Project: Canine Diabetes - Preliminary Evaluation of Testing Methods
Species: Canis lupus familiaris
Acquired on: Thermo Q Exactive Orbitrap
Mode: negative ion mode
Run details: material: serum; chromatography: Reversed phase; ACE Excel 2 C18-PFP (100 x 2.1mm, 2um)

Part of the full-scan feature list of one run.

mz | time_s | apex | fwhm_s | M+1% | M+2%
225.0627 | 458 | 1.2e5 | 4 | - | -
339.0572 | 458 | 3.7e5 | 3 | 16 | -
179.0563 | 458 | 1.5e5 | 103 | - | -
347.1102 | 458 | 8.6e4 | 2 | - | -
117.0193 | 458 | 8.4e4 | 3 | - | -
339.1659 | 458 | 7.7e4 | 2 | - | -
136.0403 | 459 | 1.1e5 | 2 | - | -
210.0883 | 459 | 8.9e4 | 2 | - | -
259.1186 | 459 | 8.3e4 | 2 | - | -
113.0243 | 459 | 7.7e4 | 4 | - | -
173.0931 | 459 | 3.4e5 | 2 | 6 | 5
130.0874 | 459 | 2.6e5 | 2 | 6 | -
349.0125 | 459 | 1.3e5 | 4 | 20 | -
175.0249 | 459 | 1.0e5 | 2 | - | -
401.0276 | 459 | 9.9e4 | 2 | - | -
222.0803 | 459 | 9.8e4 | 2 | - | -
380.0601 | 459 | 8.2e4 | 2 | - | -
97.0041 | 459 | 2.0e5 | 3 | - | -
323.0117 | 459 | 1.2e5 | 4 | - | -
131.0714 | 459 | 4.6e5 | 2 | 6 | -
238.0179 | 459 | 4.0e5 | 2 | 10 | -
119.9470 | 459 | 1.0e5 | 19 | - | -
329.0288 | 459 | 8.7e4 | 4 | - | -
261.0072 | 461 | 1.3e5 | 3 | 11 | -
256.0226 | 461 | 4.3e5 | 2 | 13 | -
172.0405 | 461 | 3.8e5 | 2 | 11 | -
190.0508 | 461 | 2.4e5 | 2 | - | -
245.9937 | 461 | 1.2e5 | 2 | - | -
317.9930 | 461 | 1.1e5 | 2 | 17 | -
226.0275 | 461 | 1.0e5 | 2 | 16 | 36
198.9363 | 461 | 9.0e4 | 52 | - | -
324.0100 | 461 | 7.4e4 | 2 | - | -
245.1028 | 461 | 7.3e4 | 2 | - | -
223.1087 | 462 | 4.6e5 | 2 | 13 | -
259.1082 | 462 | 1.4e5 | 2 | 15 | -
127.0402 | 462 | 1.2e5 | 3 | - | -
184.0615 | 463 | 1.1e5 | 2 | - | -
138.0561 | 463 | 2.3e5 | 2 | 6 | -
182.0459 | 463 | 1.3e5 | 2 | - | -
172.0980 | 465 | 3.8e5 | 2 | 8 | -
249.0879 | 465 | 2.7e5 | 2 | 15 | -
292.0860 | 465 | 3.3e5 | 2 | 12 | 7
222.0804 | 465 | 1.6e5 | 2 | 13 | -
293.1141 | 465 | 3.9e5 | 2 | 15 | -
231.9920 | 465 | 1.7e5 | 3 | 7 | -
186.0771 | 465 | 1.7e5 | 3 | 8 | -
212.0022 | 466 | 6.0e5 | 3 | 8 | 4
127.0401 | 467 | 1.7e5 | 2 | - | -
200.9861 | 468 | 1.4e5 | 3 | 8 | -
199.0588 | 469 | 8.6e4 | 3 | - | -
141.0557 | 469 | 8.1e4 | 4 | - | -
203.0019 | 469 | 5.9e5 | 3 | 7 | 4
270.0077 | 469 | 1.3e5 | 3 | 15 | -
137.0244 | 469 | 7.4e4 | 2 | - | -
173.0931 | 469 | 3.8e5 | 2 | 6 | -
130.0874 | 469 | 3.2e5 | 2 | 8 | -
231.0332 | 469 | 1.3e5 | 3 | 12 | -
72.9925 | 470 | 1.1e5 | 20 | - | -
211.0611 | 470 | 2.3e5 | 2 | 11 | -
202.0721 | 470 | 1.2e5 | 3 | 12 | -
229.0175 | 471 | 8.0e4 | 3 | - | -
159.0663 | 471 | 4.2e5 | 3 | 9 | -
92.0250 | 472 | 1.6e5 | 22 | - | -
215.0327 | 472 | 1.7e5 | 2 | - | -
226.0697 | 473 | 1.1e5 | 2 | - | -
183.0662 | 473 | 1.5e5 | 2 | 9 | -
212.0022 | 474 | 2.7e5 | 3 | 8 | 5
113.0206 | 474 | 1.3e5 | 3 | 7 | -
106.0409 | 475 | 3.4e5 | 106 | - | -
229.9585 | 475 | 3.1e5 | 3 | - | -
167.0384 | 476 | 3.7e5 | 3 | - | -
243.1712 | 476 | 2.0e5 | 2 | 12 | -
225.0801 | 476 | 3.5e5 | 3 | 9 | 4
178.0509 | 476 | 1.8e5 | 2 | - | -
319.1510 | 476 | 1.4e5 | 2 | 14 | -
127.0765 | 477 | 8.2e4 | 2 | - | -
171.0664 | 477 | 7.6e4 | 3 | - | -
263.1035 | 477 | 2.6e5 | 2 | 15 | -
202.1085 | 477 | 1.8e5 | 2 | 10 | -
282.9893 | 477 | 1.1e5 | 3 | 11 | -
146.9611 | 478 | 2.3e5 | 141 | - | -
164.8361 | 478 | 2.1e5 | 24 | - | -
164.9570 | 478 | 1.3e5 | 141 | - | -
248.0961 | 478 | 1.2e5 | 2 | 14 | -
126.8811 | 478 | 8.5e4 | 4 | - | -
152.9785 | 478 | 2.6e5 | 49 | - | -
170.8709 | 478 | 1.6e5 | 4 | - | -
230.9557 | 478 | 1.2e5 | 3 | - | -
180.8996 | 478 | 1.2e5 | 140 | - | -
537.2717 | 478 | 1.0e5 | 1 | 31 | -
172.8678 | 478 | 1.0e5 | 4 | - | -
178.9775 | 478 | 9.6e4 | 31 | - | -
180.9732 | 478 | 6.4e5 | 51 | - | -
281.1060 | 478 | 3.1e5 | 2 | 17 | 32
359.0984 | 478 | 7.2e4 | 3 | 22 | -
290.0138 | 479 | 9.8e4 | 2 | - | -
303.0811 | 479 | 8.7e4 | 2 | - | -
154.9742 | 479 | 8.3e4 | 144 | - | -
285.1321 | 479 | 8.2e4 | 1 | - | -
261.0878 | 479 | 5.4e5 | 2 | 15 | -
189.0300 | 479 | 1.8e5 | 2 | - | -
230.9966 | 479 | 1.5e5 | 3 | - | -
261.0287 | 479 | 1.4e5 | 3 | 11 | -
267.0460 | 479 | 1.3e5 | 2 | 10 | -
377.1462 | 479 | 1.2e5 | 2 | 19 | -
216.0487 | 479 | 8.1e4 | 2 | - | -
421.1366 | 479 | 1.2e5 | 2 | 22 | -
401.1813 | 480 | 7.4e4 | 2 | 21 | -
227.9972 | 481 | 1.0e5 | 3 | - | -
241.1081 | 481 | 1.2e5 | 5 | - | -
273.0914 | 482 | 2.4e5 | 2 | 14 | 5
187.0070 | 482 | 1.2e5 | 3 | 10 | -
181.0506 | 482 | 1.2e5 | 2 | - | -
275.0231 | 482 | 3.6e5 | 3 | 12 | 3
164.0718 | 482 | 1.4e5 | 2 | 11 | -
240.0853 | 483 | 2.1e5 | 2 | 11 | -
130.0873 | 483 | 8.3e4 | 2 | - | -
92.0250 | 483 | 1.5e5 | 7 | - | -
241.1195 | 484 | 8.5e4 | 2 | - | -
92.0250 | 484 | 1.5e5 | 10 | - | -
304.0859 | 484 | 1.4e5 | 2 | 15 | 7
243.1712 | 485 | 9.1e4 | 2 | 15 | -
226.0697 | 486 | 2.8e5 | 2 | 7 | -
261.1341 | 486 | 1.1e5 | 2 | 16 | -
164.1023 | 486 | 8.8e4 | 2 | - | -
216.0408 | 486 | 7.9e4 | 2 | - | -
167.0384 | 486 | 4.2e5 | 3 | - | -
286.0888 | 486 | 1.0e5 | 2 | 25 | -
156.1029 | 486 | 8.0e4 | 2 | - | -
345.0402 | 487 | 2.0e5 | 2 | 18 | -
251.0591 | 487 | 1.6e5 | 2 | 19 | 36
351.0570 | 487 | 1.6e5 | 2 | 15 | -
431.1721 | 487 | 1.3e5 | 1 | 24 | -
171.0664 | 487 | 1.2e5 | 2 | 11 | -
261.0879 | 487 | 1.2e5 | 2 | 19 | -
127.0765 | 487 | 1.1e5 | 2 | - | -
92.9276 | 487 | 8.5e4 | 49 | - | -
180.0666 | 487 | 8.2e4 | 2 | 14 | -
129.9758 | 487 | 1.1e5 | 44 | - | -
197.9631 | 488 | 8.6e4 | 27 | - | -
153.0193 | 488 | 2.8e5 | 2 | 7 | -
440.2514 | 488 | 1.2e5 | 2 | 24 | -
135.0452 | 489 | 2.0e5 | 3 | - | -
201.1132 | 489 | 4.2e5 | 2 | 12 | -
242.9966 | 489 | 1.9e5 | 3 | 10 | -
142.0509 | 490 | 7.8e4 | 2 | - | -
306.1016 | 490 | 2.1e5 | 3 | 12 | 6
163.0435 | 491 | 4.8e5 | 2 | - | -
745.8422 | 491 | 2.4e5 | 2 | 85 | -
170.9444 | 491 | 9.4e4 | 47 | - | -
185.0279 | 492 | 8.2e4 | 4 | - | -
98.0245 | 492 | 1.1e5 | 5 | - | -
215.0921 | 492 | 8.2e4 | 2 | - | -
93.0074 | 493 | 1.0e5 | 140 | - | -
260.0596 | 494 | 3.0e5 | 2 | 11 | 6
130.0873 | 494 | 5.8e5 | 2 | 6 | -
302.0556 | 494 | 2.9e5 | 2 | 13 | -
230.0563 | 494 | 2.7e5 | 2 | 8 | 31
208.0745 | 494 | 1.9e5 | 2 | 9 | 32
308.0727 | 494 | 1.8e5 | 2 | 12 | -
370.0431 | 494 | 8.1e4 | 2 | - | -
345.2028 | 494 | 7.9e4 | 2 | - | -
232.1169 | 494 | 2.1e5 | 2 | 18 | -
75.0082 | 494 | 7.7e4 | 60 | - | -
145.0870 | 495 | 1.4e5 | 3 | - | -
279.9895 | 496 | 1.9e5 | 4 | 11 | -
158.0822 | 496 | 3.4e5 | 2 | 8 | -
306.1015 | 496 | 7.7e4 | 2 | - | -
322.0243 | 496 | 2.0e5 | 2 | 15 | -
250.0251 | 496 | 1.7e5 | 2 | 13 | 34
228.0432 | 496 | 1.6e5 | 2 | 10 | 32
74.0238 | 496 | 1.5e5 | 2 | - | -
98.0245 | 496 | 9.9e4 | 36 | - | -
328.0411 | 497 | 1.1e5 | 2 | 14 | -
250.0720 | 498 | 2.1e5 | 2 | 14 | -
119.9470 | 498 | 1.1e5 | 27 | - | -
171.0664 | 499 | 1.1e5 | 2 | - | -
226.0179 | 500 | 1.2e5 | 3 | 11 | -
232.9145 | 500 | 1.1e5 | 51 | - | -
288.0989 | 500 | 1.3e5 | 2 | 15 | -
92.0250 | 500 | 1.6e5 | 12 | - | -
247.1186 | 500 | 1.2e5 | 3 | 12 | -
202.1084 | 500 | 9.4e4 | 2 | - | -
325.0896 | 501 | 9.5e4 | 2 | 16 | -
245.0123 | 501 | 2.9e5 | 3 | 9 | 4
225.1132 | 502 | 1.4e5 | 2 | 17 | -
213.9638 | 502 | 9.0e4 | 4 | - | -
308.1172 | 503 | 3.1e5 | 2 | 13 | 4
159.0664 | 503 | 8.3e4 | 3 | - | -
176.0717 | 505 | 3.7e5 | 3 | 10 | -
132.0819 | 505 | 2.2e5 | 2 | 9 | -
271.0700 | 505 | 1.1e5 | 2 | - | -
202.1087 | 506 | 1.7e5 | 2 | 11 | -
207.0774 | 506 | 1.7e5 | 2 | 11 | -
164.0718 | 506 | 1.2e5 | 2 | 8 | -
92.0066 | 506 | 2.6e5 | 60 | - | -
187.0973 | 506 | 7.4e4 | 8 | - | -
302.1146 | 507 | 1.2e5 | 2 | 15 | -
190.0511 | 507 | 2.1e5 | 2 | 10 | -
243.9743 | 507 | 2.1e5 | 4 | 9 | -
289.0474 | 507 | 1.8e5 | 2 | 9 | -
347.1348 | 507 | 8.7e4 | 2 | 14 | -
84.0449 | 507 | 5.7e5 | 2 | 6 | -
240.0467 | 507 | 3.5e5 | 2 | 9 | 38
329.9424 | 507 | 2.1e5 | 2 | - | -
220.0648 | 507 | 1.9e5 | 3 | 16 | -
402.0152 | 507 | 1.8e5 | 3 | 14 | -
331.9394 | 507 | 1.5e5 | 2 | - | -
493.0999 | 507 | 1.1e5 | 2 | 26 | -
499.1168 | 507 | 7.2e4 | 2 | 31 | -
340.0446 | 507 | 4.4e5 | 3 | 12 | -
302.0466 | 507 | 1.5e5 | 2 | 14 | -
323.9989 | 507 | 1.1e5 | 3 | - | -
350.0002 | 507 | 9.2e4 | 2 | - | -
227.0928 | 507 | 7.5e4 | 3 | - | -
129.9758 | 509 | 1.1e5 | 2 | - | -
197.9630 | 509 | 9.3e4 | 2 | - | -
233.0432 | 509 | 1.6e5 | 2 | 13 | -
537.1975 | 509 | 1.0e5 | 2 | 34 | -
93.0075 | 510 | 1.0e5 | 14 | - | -
119.9470 | 510 | 1.0e5 | 3 | - | -
172.0980 | 510 | 1.3e5 | 2 | 12 | -
170.8709 | 510 | 2.4e5 | 3 | - | -
126.8811 | 510 | 1.3e5 | 3 | - | -
128.8782 | 510 | 7.6e4 | 3 | - | -
549.1252 | 511 | 7.2e4 | 2 | - | -
487.1545 | 511 | 5.5e5 | 2 | 22 | 5
114.0195 | 511 | 4.6e5 | 2 | 6 | -
509.1359 | 511 | 9.4e4 | 2 | - | -
316.0348 | 511 | 5.5e5 | 3 | 12 | -
290.0411 | 511 | 4.5e5 | 3 | 13 | 28
322.0517 | 511 | 4.2e5 | 3 | 15 | -
362.0405 | 511 | 1.6e5 | 2 | 14 | -
71.0131 | 511 | 1.3e5 | 2 | - | -
384.0225 | 511 | 2.1e5 | 3 | 13 | -
257.9340 | 511 | 1.4e5 | 2 | - | -
158.8467 | 511 | 1.3e5 | 3 | - | -
312.0235 | 511 | 8.6e4 | 3 | - | -
344.0595 | 511 | 7.4e4 | 2 | - | -
164.8361 | 511 | 6.1e5 | 3 | 3 | 12
413.0908 | 511 | 1.5e5 | 1 | 21 | -
170.8334 | 511 | 1.1e5 | 3 | - | -
184.0980 | 511 | 8.6e4 | 2 | - | -
168.8362 | 511 | 7.5e4 | 3 | - | -
172.8679 | 512 | 1.6e5 | 3 | - | -
243.0330 | 512 | 9.3e4 | 3 | - | -
253.0352 | 512 | 1.7e5 | 2 | 11 | -
361.2232 | 512 | 1.4e5 | 4 | - | -
107.0501 | 513 | 1.4e5 | 2 | 7 | -
179.0386 | 513 | 7.8e4 | 4 | - | -
212.0024 | 514 | 1.2e5 | 5 | 10 | -
195.0638 | 514 | 2.8e5 | 3 | 8 | -
92.9276 | 514 | 8.7e4 | 14 | - | -
257.0342 | 514 | 8.0e4 | 3 | - | -
305.0310 | 514 | 1.2e5 | 2 | 13 | 37
170.9443 | 514 | 9.4e4 | 88 | - | -
119.9470 | 514 | 1.2e5 | 14 | - | -
212.9791 | 515 | 6.4e5 | 5 | 5 | -
168.9894 | 515 | 6.0e5 | 5 | 4 | -
93.0075 | 516 | 1.0e5 | 2 | - | -
249.0879 | 516 | 4.9e5 | 2 | 12 | 2
283.1185 | 516 | 4.5e5 | 4 | 16 | 2
232.0284 | 516 | 2.0e5 | 3 | 10 | -
336.0725 | 516 | 8.1e4 | 2 | 16 | -
102.9566 | 516 | 5.4e5 | 88 | - | -
104.9537 | 517 | 1.9e5 | 88 | - | -
129.9758 | 517 | 1.2e5 | 13 | - | -
277.0327 | 518 | 9.5e4 | 2 | 13 | -
361.2231 | 518 | 2.2e5 | 2 | 22 | -
92.0250 | 518 | 1.7e5 | 16 | - | -
375.1302 | 518 | 1.1e5 | 2 | 16 | -
187.0975 | 519 | 1.7e5 | 3 | 11 | -
260.0538 | 520 | 1.1e5 | 2 | 13 | -
248.0961 | 520 | 1.2e5 | 3 | 14 | -
93.0074 | 521 | 9.9e4 | 2 | - | -
346.0965 | 522 | 9.1e4 | 2 | 17 | -
361.2231 | 523 | 5.7e5 | 3 | 18 | 3
226.0179 | 523 | 9.5e4 | 4 | 11 | -
233.0429 | 524 | 2.0e5 | 2 | 9 | -
217.1080 | 524 | 1.1e5 | 3 | 11 | -
248.0961 | 524 | 1.0e5 | 3 | 14 | -
157.0871 | 524 | 8.1e4 | 12 | - | -
79.9563 | 525 | 1.4e5 | 1 | - | -
178.9489 | 525 | 1.2e5 | 140 | - | -
93.0075 | 525 | 1.1e5 | 8 | - | -
425.0345 | 526 | 3.3e5 | 2 | 19 | 9
79.9565 | 526 | 2.9e5 | 3 | - | -
403.0524 | 526 | 1.8e5 | 2 | 20 | 12
346.9526 | 526 | 1.0e5 | 3 | 16 | 8
330.9804 | 526 | 5.2e5 | 3 | 12 | -
96.9592 | 526 | 4.8e5 | 3 | - | -
258.9811 | 526 | 4.2e5 | 4 | 9 | 41
336.9973 | 526 | 3.5e5 | 3 | 12 | -
164.8362 | 526 | 2.5e5 | 4 | - | -
286.0003 | 526 | 1.9e5 | 4 | 11 | -
398.9676 | 526 | 1.3e5 | 3 | - | -
274.0694 | 526 | 1.3e5 | 2 | 16 | -
182.9885 | 527 | 3.5e5 | 21 | - | -
228.9937 | 527 | 9.8e4 | 20 | - | -
242.9433 | 529 | 5.7e5 | 140 | - | -
151.0396 | 529 | 1.5e5 | 4 | - | -
241.1081 | 529 | 7.7e4 | 2 | - | -
176.9604 | 529 | 7.1e4 | 140 | - | -
158.9786 | 530 | 2.0e5 | 140 | - | -
322.1328 | 530 | 1.2e5 | 3 | 17 | -
93.0075 | 530 | 9.5e4 | 2 | - | -
247.0280 | 530 | 9.0e4 | 4 | - | -
98.0244 | 531 | 7.8e4 | 4 | - | -
200.1291 | 532 | 1.6e5 | 2 | 12 | -
201.1132 | 532 | 9.5e4 | 3 | 13 | -
299.0647 | 532 | 3.1e5 | 2 | 16 | -
207.0120 | 532 | 2.5e5 | 4 | 12 | 5
267.0540 | 532 | 8.0e4 | 2 | 17 | 30
361.0354 | 532 | 7.4e4 | 2 | 17 | -
135.0452 | 533 | 1.9e5 | 3 | - | -
159.1026 | 533 | 1.6e5 | 2 | 8 | -
280.9930 | 533 | 9.4e4 | 2 | 11 | 89
269.1028 | 533 | 8.0e4 | 2 | 16 | -
374.1276 | 533 | 4.0e5 | 3 | 19 | 4
261.1341 | 533 | 3.1e5 | 2 | 12 | -
175.0974 | 534 | 1.7e5 | 3 | 10 | -
236.0927 | 534 | 2.1e5 | 2 | 13 | -
93.0075 | 534 | 1.0e5 | 5 | - | -
246.0882 | 534 | 7.2e4 | 2 | - | -
212.9872 | 535 | 9.1e4 | 4 | 10 | -
351.1560 | 535 | 9.0e4 | 2 | 19 | -
153.0193 | 535 | 5.0e5 | 7 | 8 | -
304.9139 | 535 | 1.4e5 | 140 | - | -
361.2232 | 536 | 2.1e5 | 3 | 23 | -
115.0764 | 536 | 4.7e5 | 2 | 8 | -
163.0401 | 536 | 1.3e5 | 2 | - | -
159.0663 | 536 | 5.3e5 | 2 | 7 | -
93.0075 | 538 | 9.5e4 | 1 | - | -
325.1406 | 538 | 8.6e4 | 2 | 16 | -
98.0245 | 538 | 7.9e4 | 5 | - | -
231.1236 | 540 | 7.2e4 | 2 | 17 | -
310.9309 | 540 | 1.2e5 | 88 | 7 | -
92.9276 | 540 | 7.7e4 | 10 | - | -
93.0075 | 541 | 1.0e5 | 3 | - | -
98.0244 | 541 | 7.7e4 | 3 | - | -
361.2231 | 541 | 6.2e5 | 5 | 20 | -
229.0174 | 541 | 8.3e4 | 5 | 11 | -
427.1065 | 541 | 9.2e4 | 3 | 20 | -
399.1294 | 542 | 1.2e5 | 3 | 22 | -
98.0244 | 543 | 7.5e4 | 2 | - | -
157.0870 | 544 | 2.6e5 | 2 | 8 | -
244.0590 | 544 | 7.9e4 | 3 | 13 | -
119.9470 | 544 | 1.3e5 | 70 | - | -
401.1453 | 544 | 1.3e5 | 3 | 18 | -
199.0975 | 544 | 1.1e5 | 3 | 11 | -
210.0771 | 545 | 3.4e5 | 2 | 10 | -
224.0928 | 545 | 9.7e4 | 2 | 11 | -
93.0075 | 548 | 1.1e5 | 7 | - | -
186.1134 | 548 | 7.9e4 | 2 | 13 | -
234.0962 | 549 | 1.2e5 | 2 | 19 | -
196.9914 | 549 | 9.4e4 | 4 | 10 | -
299.0647 | 549 | 8.8e4 | 2 | 14 | -
93.0075 | 550 | 9.9e4 | 1 | - | -
333.1554 | 550 | 3.8e5 | 2 | 18 | 2
219.1138 | 550 | 1.4e5 | 2 | 15 | -
432.1793 | 550 | 1.3e5 | 2 | 21 | 36
232.0226 | 550 | 1.0e5 | 3 | 10 | -
212.0022 | 551 | 1.7e5 | 5 | 10 | 4
541.2652 | 551 | 1.2e5 | 2 | 33 | -
362.0881 | 551 | 3.4e5 | 2 | 22 | 4
241.1081 | 551 | 7.1e4 | 3 | 10 | -
201.1133 | 552 | 9.0e4 | 2 | 9 | -
319.1298 | 552 | 7.6e4 | 2 | 17 | -
313.0805 | 552 | 1.2e5 | 2 | 15 | -
93.0075 | 552 | 1.2e5 | 5 | - | -
200.1291 | 552 | 2.7e5 | 2 | 10 | -
283.1185 | 552 | 8.4e4 | 3 | 20 | -
418.1383 | 553 | 1.2e5 | 2 | 24 | -
308.0209 | 553 | 2.1e5 | 4 | - | -
243.1235 | 553 | 1.9e5 | 2 | 15 | -
514.2842 | 553 | 1.5e5 | 3 | 30 | 10
197.9631 | 553 | 1.1e5 | 29 | - | -
159.1026 | 553 | 8.8e4 | 5 | - | -
401.1450 | 553 | 7.6e4 | 2 | 16 | -
271.0499 | 554 | 1.7e5 | 2 | - | -
277.0668 | 554 | 8.6e4 | 2 | 10 | -
96.9598 | 554 | 8.0e4 | 43 | - | -
211.0070 | 554 | 1.4e5 | 4 | 10 | -
347.1245 | 554 | 9.8e4 | 2 | 22 | -
92.9276 | 554 | 7.5e4 | 35 | - | -
272.0539 | 554 | 1.7e5 | 2 | 14 | -
512.2682 | 555 | 1.4e5 | 3 | 39 | -
156.0666 | 555 | 1.1e5 | 2 | - | -
186.1134 | 555 | 1.3e5 | 2 | - | -
218.9789 | 556 | 5.1e5 | 4 | 9 | 9
145.0870 | 557 | 3.8e5 | 4 | 7 | -
541.2652 | 557 | 9.2e4 | 2 | 30 | -
401.1568 | 558 | 7.8e4 | 2 | 22 | -
88.9877 | 559 | 2.2e5 | 6 | - | -
232.9946 | 559 | 1.1e5 | 4 | - | -
660.3420 | 559 | 1.1e5 | 2 | 36 | 12
259.1185 | 560 | 9.6e4 | 3 | 13 | -
126.9951 | 560 | 7.5e4 | 4 | - | -
199.0975 | 560 | 3.2e5 | 2 | 10 | -
93.0075 | 561 | 1.1e5 | 4 | - | -
